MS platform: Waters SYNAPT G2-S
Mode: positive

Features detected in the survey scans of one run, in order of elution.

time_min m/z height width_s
13.16 289.155 5.9e2 20
13.16 239.089 5.5e2 16
13.16 317.136 4.7e2 16
13.16 313.235 4.6e2 24
13.16 414.270 4.5e2 16
13.16 359.203 4.0e2 16
13.16 307.188 3.9e2 24
13.16 221.164 3.7e2 23
13.16 251.127 3.4e2 32
13.16 309.205 3.3e2 20
13.16 249.147 3.1e2 68
13.16 175.100 2.7e2 23
13.16 329.231 2.7e2 47
13.16 199.095 2.3e2 52
13.16 151.088 2.2e2 31
13.24 103.956 2.9e3 28
13.24 184.889 2.0e3 31
13.24 107.967 1.7e3 28
13.24 144.983 1.5e3 31
13.24 213.111 1.4e3 64
13.24 105.955 1.2e3 35
13.24 148.087 1.2e3 182
13.24 165.114 1.1e3 25
13.24 301.162 9.8e2 103
13.24 125.108 9.6e2 12
13.24 146.981 7.4e2 23
13.24 175.954 5.9e2 16
13.24 178.124 5.1e2 31
13.24 261.146 4.6e2 28
13.24 176.119 4.0e2 64
13.24 235.132 2.8e2 36
13.24 305.154 2.8e2 44
13.24 161.019 2.7e2 23
13.29 194.118 2.6e3 17
13.29 234.894 9.9e2 17
13.29 231.124 9.5e2 25
13.29 189.114 6.0e2 90
13.29 121.040 4.2e2 33
13.29 133.076 3.3e2 28
13.37 247.167 1.2e3 48
13.37 128.957 1.0e3 31
13.43 130.959 2.9e3 12
13.43 132.956 1.8e3 15
13.43 121.958 1.2e3 15
13.43 105.964 8.2e2 23
13.43 134.943 3.8e2 39
13.43 138.973 3.5e2 28
13.49 108.962 1.4e3 16
13.49 133.064 1.1e3 20
13.49 156.891 8.8e2 15
13.49 132.056 2.3e2 24
13.49 127.981 2.1e2 31
13.57 138.961 5.3e2 28
13.62 230.890 1.0e3 31
13.62 160.965 6.5e2 31
13.62 130.009 5.1e2 21
13.62 112.980 4.5e2 24
13.62 158.003 4.4e2 16
13.62 220.113 3.6e2 56
13.62 282.224 3.4e2 55
13.70 191.941 2.3e3 47
13.70 201.888 1.0e3 44
13.70 111.969 1.0e3 31
13.70 102.013 8.5e2 40
13.70 279.866 7.2e2 31
13.70 115.979 5.2e2 21
13.70 138.964 4.9e2 24
13.70 100.933 4.0e2 24
13.70 375.852 3.6e2 13
13.70 139.964 3.0e2 48
13.76 126.972 3.0e3 39
13.76 208.944 2.7e3 28
13.76 130.967 2.5e3 36
13.76 112.957 2.3e3 40
13.76 117.935 2.2e3 44
13.76 236.939 2.2e3 50
13.76 158.962 2.2e3 28
13.76 142.967 2.0e3 31
13.76 167.918 2.0e3 36
13.76 181.933 1.5e3 32
13.76 192.949 1.4e3 40
13.76 172.977 1.4e3 28
13.76 131.951 1.3e3 28
13.76 262.858 1.0e3 28
13.76 247.892 1.0e3 23
13.76 124.956 8.8e2 31
13.76 269.912 7.2e2 36
13.76 101.940 7.1e2 32
13.76 135.993 6.5e2 31
13.76 219.898 6.5e2 23
13.76 197.911 5.0e2 15
13.76 201.957 4.9e2 52
13.76 217.860 4.4e2 28
13.76 177.902 4.2e2 36
13.76 414.270 4.1e2 61
13.76 193.931 4.0e2 24
13.76 150.916 4.0e2 15
13.76 282.220 2.3e2 44
13.76 173.931 2.1e2 23
13.84 114.972 1.7e3 36
13.84 307.861 7.2e2 47
13.84 234.863 4.3e2 28
13.84 183.958 2.6e2 40
13.84 329.845 1.3e2 39
13.89 166.933 5.0e2 16
13.89 149.908 4.1e2 47
13.89 234.942 1.8e2 28
13.89 141.068 1.6e2 56
13.89 140.991 1.2e2 28
13.95 114.966 6.5e2 39
13.95 173.984 5.8e2 41
13.95 276.884 4.5e2 56
13.95 226.966 4.3e2 28
13.95 322.889 4.3e2 32
13.95 153.912 3.4e2 48
13.95 191.984 1.7e2 31
13.95 145.032 1.6e2 34
13.95 206.948 1.2e2 32
14.03 193.917 5.9e2 60
14.03 247.895 5.1e2 44
14.03 275.890 4.6e2 28
14.03 276.881 4.5e2 31
14.03 270.905 3.1e2 36
14.03 174.127 2.4e2 28
14.03 169.908 2.3e2 33
14.03 109.970 2.3e2 33
14.03 176.984 1.4e2 28
14.09 193.933 4.7e2 24
14.09 219.931 4.0e2 36
14.09 287.916 3.4e2 24
14.09 411.757 2.6e2 28
14.09 211.927 2.3e2 34
14.16 130.978 3.4e2 52
14.16 217.893 3.0e2 23
14.16 246.894 2.9e2 40
14.16 157.898 2.3e2 34
14.16 385.835 1.3e2 37
14.22 288.923 2.1e2 61
14.22 255.882 1.7e2 40
14.22 134.961 1.5e2 24
14.22 234.922 1.5e2 37
14.22 294.893 1.3e2 24
14.22 118.921 1.3e2 33
14.22 309.175 1.2e2 33
14.22 270.887 1.0e2 29
14.22 168.927 1.0e2 37
14.30 275.877 3.1e2 37
14.30 246.908 2.5e2 29
14.30 156.965 2.3e2 56
14.30 193.947 2.2e2 29
14.30 289.913 2.0e2 45
14.30 149.929 2.0e2 34
14.35 273.891 2.7e2 41
14.35 238.935 1.8e2 24
14.35 178.910 1.8e2 53
14.35 182.935 1.6e2 53
14.35 110.061 1.4e2 33
14.41 264.936 1.7e2 16
14.41 182.079 1.2e2 29
14.45 149.024 3.6e2 53
14.45 265.117 2.0e2 29
14.45 197.917 1.6e2 37
14.45 297.877 1.1e2 29
14.51 251.904 2.0e2 48
14.51 317.855 1.7e2 33
14.51 195.931 1.1e2 45
14.51 226.160 9.8e1 29
14.56 394.853 1.3e2 29
14.64 177.128 1.8e2 37
